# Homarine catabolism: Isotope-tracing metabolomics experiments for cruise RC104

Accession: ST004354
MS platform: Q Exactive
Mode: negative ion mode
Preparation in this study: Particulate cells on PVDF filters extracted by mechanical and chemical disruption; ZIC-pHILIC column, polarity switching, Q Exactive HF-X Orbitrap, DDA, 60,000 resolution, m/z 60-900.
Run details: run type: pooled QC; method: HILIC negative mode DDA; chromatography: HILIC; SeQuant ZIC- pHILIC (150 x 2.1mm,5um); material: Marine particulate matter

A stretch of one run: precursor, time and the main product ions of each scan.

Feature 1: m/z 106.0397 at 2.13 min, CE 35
59.9953 (4%)
60.0659 (1%)
64.0180 (11%)
65.0133 (13%)
87.0655 (1%)
106.0398 (100%)

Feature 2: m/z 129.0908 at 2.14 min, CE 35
58.9552 (2%)
60.0362 (3%)
79.0624 (3%)
101.9459 (3%)
129.0910 (100%)

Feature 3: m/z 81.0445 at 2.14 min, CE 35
64.0180 (5%)
65.0133 (20%)
81.0445 (100%)

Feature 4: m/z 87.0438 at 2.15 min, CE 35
53.3670 (2%)
63.8227 (3%)
65.4808 (4%)
69.3855 (3%)
75.6277 (3%)
76.3611 (3%)
76.5840 (3%)
87.0439 (100%)

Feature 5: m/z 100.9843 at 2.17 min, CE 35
55.9198 (8%)
56.9945 (100%)
60.9918 (56%)
68.9728 (8%)
71.0838 (8%)
74.9925 (11%)
78.0701 (8%)
83.9531 (8%)

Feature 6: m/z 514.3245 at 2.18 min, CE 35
61.9871 (100%)
219.1883 (3%)
452.3327 (3%)

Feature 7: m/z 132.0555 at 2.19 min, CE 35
57.8972 (8%)
64.9090 (8%)
65.0133 (19%)
67.0289 (65%)
77.0133 (21%)
81.0446 (27%)
91.0289 (96%)
93.0001 (17%)
98.0134 (8%)
105.0447 (28%)
127.1444 (8%)
132.0555 (100%)

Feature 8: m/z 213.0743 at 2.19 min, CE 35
63.9612 (9%)
64.9690 (19%)
65.9685 (1%)
66.9649 (1%)
92.0493 (2%)
93.0334 (1%)
93.0527 (3%)
136.0428 (3%)
137.0463 (2%)
141.0006 (3%)
142.0041 (4%)
146.0968 (1%)
147.0999 (7%)
148.1123 (1%)
149.1156 (12%)
156.0116 (2%)
157.0154 (2%)
213.0780 (100%)

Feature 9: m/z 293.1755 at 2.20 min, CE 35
71.0126 (8%)
79.9561 (3%)
96.9589 (2%)
192.1146 (7%)
220.1464 (40%)
221.1542 (100%)
236.1051 (79%)
293.1775 (25%)

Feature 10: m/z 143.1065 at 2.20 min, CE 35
58.0739 (2%)
65.9973 (3%)
76.9903 (6%)
90.8819 (2%)
99.9246 (11%)
116.0914 (3%)
117.0507 (3%)
143.1067 (100%)

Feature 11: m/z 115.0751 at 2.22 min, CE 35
69.8813 (1%)
107.0652 (1%)
113.0090 (1%)
115.0753 (100%)

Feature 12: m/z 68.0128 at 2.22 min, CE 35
50.0024 (43%)
53.5796 (2%)
54.6884 (2%)
56.3819 (2%)
56.8068 (2%)
56.8603 (2%)
57.1254 (2%)
66.4683 (2%)
68.0129 (100%)
